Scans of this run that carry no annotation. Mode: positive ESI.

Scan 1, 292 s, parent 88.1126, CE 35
HIGH: 88.1126
MID: 70.0658
LOW: 53.0030 / 56.0502 / 57.9357 / 58.0659 / 60.0815 / 62.0458 / 62.8969

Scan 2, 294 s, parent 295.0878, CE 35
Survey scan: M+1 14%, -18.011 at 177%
HIGH: 295.0880
MID: 217.0412 / 219.0569
LOW: 53.0393 / 154.0774 / 157.0048 / 171.1376 / 172.1412 / 185.0418 / 186.0493 / 199.0305 / 201.0461 / 220.0106 / 259.1422

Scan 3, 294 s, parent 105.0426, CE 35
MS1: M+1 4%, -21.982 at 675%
HIGH: 64.0165
LOW: 50.0539 / 55.0187 / 55.9339 / 60.0928 / 62.0620 / 62.9815 / 88.0762 / 91.8621 / 93.9032

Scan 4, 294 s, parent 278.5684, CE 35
HIGH: 219.0566
MID: 201.0460
LOW: 53.0393 / 154.0775 / 173.0513 / 184.0339 / 185.0418 / 186.0498 / 242.0722

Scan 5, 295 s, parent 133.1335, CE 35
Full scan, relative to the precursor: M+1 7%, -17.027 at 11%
HIGH: 72.0814
LOW: 133.1334

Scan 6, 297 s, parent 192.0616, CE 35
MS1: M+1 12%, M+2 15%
HIGH: 128.0193 / 151.0352
MID: 100.0247 / 110.0089 / 146.0297
LOW: 68.9828 / 82.0143 / 86.9932 / 105.0036 / 118.0351 / 119.0495 / 123.0404 / 169.0456 / 192.0615

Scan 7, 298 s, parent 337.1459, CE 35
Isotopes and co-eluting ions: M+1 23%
HIGH: 59.0611
MID: 279.0929
LOW: 71.0862 / 103.0756

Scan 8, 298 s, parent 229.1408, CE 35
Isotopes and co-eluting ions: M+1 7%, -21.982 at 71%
HIGH: 229.1408
LOW: 50.9224 / 53.0668 / 57.9677 / 59.0611 / 62.0386 / 91.8629 / 93.9572 / 105.8606 / 158.8415 / 158.8978

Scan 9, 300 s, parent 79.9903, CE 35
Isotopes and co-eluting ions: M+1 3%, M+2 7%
HIGH: 53.0030 / 53.0394
MID: 54.0347 / 75.0826

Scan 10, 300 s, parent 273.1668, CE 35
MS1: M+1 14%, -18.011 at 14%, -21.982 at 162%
HIGH: 273.1667
LOW: 273.1354

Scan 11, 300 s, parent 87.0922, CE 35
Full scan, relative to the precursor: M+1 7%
HIGH: 70.0657 / 87.0921
LOW: 54.9478 / 75.9741

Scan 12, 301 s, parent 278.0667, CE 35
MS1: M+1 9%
HIGH: 154.0775 / 186.0496 / 278.0666
MID: 53.0393 / 109.0108 / 184.0338 / 185.0417
LOW: 95.0495 / 153.0697 / 155.0808 / 187.0529 / 216.0060 / 217.0139 / 260.0650

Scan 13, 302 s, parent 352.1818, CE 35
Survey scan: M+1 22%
HIGH: 74.0971 / 279.0929
MID: 219.0567
LOW: 201.0462

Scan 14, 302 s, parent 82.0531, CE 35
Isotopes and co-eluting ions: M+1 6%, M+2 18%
HIGH: 53.9982 / 54.9659 / 55.0015 / 55.0379 / 73.0990 / 82.0530
MID: 55.0396 / 63.0217 / 69.8946

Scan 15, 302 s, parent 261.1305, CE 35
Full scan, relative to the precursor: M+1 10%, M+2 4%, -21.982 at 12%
HIGH: 261.1304
LOW: 59.0499 / 62.0150 / 104.9807 / 148.9767 / 159.0200 / 197.0962 / 220.2060 / 221.0340 / 237.9098 / 240.1777 / 259.0811

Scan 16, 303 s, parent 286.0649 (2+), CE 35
HIGH: 294.0703 / 310.0475
MID: 186.0496 / 233.0085 / 295.0737 / 311.0504
LOW: 72.0814 / 87.6609 / 154.0778 / 184.0340 / 185.0422 / 201.0368 / 262.0806 / 286.0638

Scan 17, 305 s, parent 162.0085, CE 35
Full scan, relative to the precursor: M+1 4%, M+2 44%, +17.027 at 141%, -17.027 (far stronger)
HIGH: 138.9925 / 162.0085
LOW: 62.9298 / 72.0814 / 79.9561 / 120.9820 / 121.9662 / 144.9820

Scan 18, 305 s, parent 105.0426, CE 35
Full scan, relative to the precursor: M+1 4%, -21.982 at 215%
HIGH: 64.0165
MID: 91.8638
LOW: 61.9601 / 62.0378 / 62.0520

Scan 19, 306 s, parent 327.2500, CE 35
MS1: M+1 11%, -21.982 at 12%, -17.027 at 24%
HIGH: 327.2501
MID: 59.0499
LOW: 57.0341 / 60.0532 / 80.9482 / 82.9453 / 90.9770 / 91.8614 / 91.8639 / 98.9846 / 117.0912 / 303.8273 / 310.2297 / 324.0829

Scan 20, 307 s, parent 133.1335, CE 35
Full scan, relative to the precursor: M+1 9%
HIGH: 72.0814
LOW: 133.1335

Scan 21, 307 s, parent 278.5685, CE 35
HIGH: 219.0565
MID: 186.0495 / 201.0459
LOW: 109.0109 / 154.0775 / 173.0512 / 185.0417 / 242.0725

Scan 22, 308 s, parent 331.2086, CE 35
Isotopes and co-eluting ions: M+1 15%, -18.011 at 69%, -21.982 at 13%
HIGH: 331.2085
LOW: 90.9771

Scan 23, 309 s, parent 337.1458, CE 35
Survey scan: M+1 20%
HIGH: 59.0611
MID: 279.0929
LOW: 71.0862 / 103.0757 / 219.0568

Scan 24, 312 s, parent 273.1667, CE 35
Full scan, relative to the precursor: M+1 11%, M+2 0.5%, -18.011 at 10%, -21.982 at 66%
HIGH: 273.1667
LOW: 273.1356 / 273.1421 / 273.1976

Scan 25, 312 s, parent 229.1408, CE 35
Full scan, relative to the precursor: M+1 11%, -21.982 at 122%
HIGH: 229.1408
LOW: 53.0047 / 54.9384 / 56.9777 / 62.0383 / 91.8628 / 148.9993 / 188.0884 / 200.9126 / 203.9980

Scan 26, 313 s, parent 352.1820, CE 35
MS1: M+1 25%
HIGH: 74.0970 / 279.0928
MID: 219.0566
LOW: 201.0460

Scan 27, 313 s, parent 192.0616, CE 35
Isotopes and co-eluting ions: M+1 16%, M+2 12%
HIGH: 128.0192 / 151.0351
MID: 100.0247 / 110.0089 / 146.0296
LOW: 68.9828 / 82.0143 / 86.9932 / 105.0035 / 118.0350 / 119.0493 / 123.0404 / 169.0456 / 170.0660

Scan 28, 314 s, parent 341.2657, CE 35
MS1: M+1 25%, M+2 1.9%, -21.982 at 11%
HIGH: 341.2656
MID: 301.0748
LOW: 90.9770 / 294.9041

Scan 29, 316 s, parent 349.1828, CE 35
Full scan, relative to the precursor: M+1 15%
HIGH: 349.1827
LOW: 54.9481 / 59.0611 / 74.0968 / 80.9484 / 90.9771 / 118.0862 / 158.8330 / 159.0629 / 162.0155 / 172.1553 / 196.1745 / 303.1805 / 324.3715

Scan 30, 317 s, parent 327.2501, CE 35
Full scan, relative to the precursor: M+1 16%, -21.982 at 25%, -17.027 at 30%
HIGH: 327.2500
MID: 59.0499 / 117.0911
LOW: 57.0342 / 60.0532 / 82.9454 / 90.9772 / 98.9844 / 118.0946 / 176.1360 / 218.9723 / 224.8994 / 309.2270 / 310.2302

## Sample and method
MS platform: Thermo Q Exactive Orbitrap
Run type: blank
Data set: Metabolomic analysis of Axon Regeneration in Xenopus laevis Retina
Repository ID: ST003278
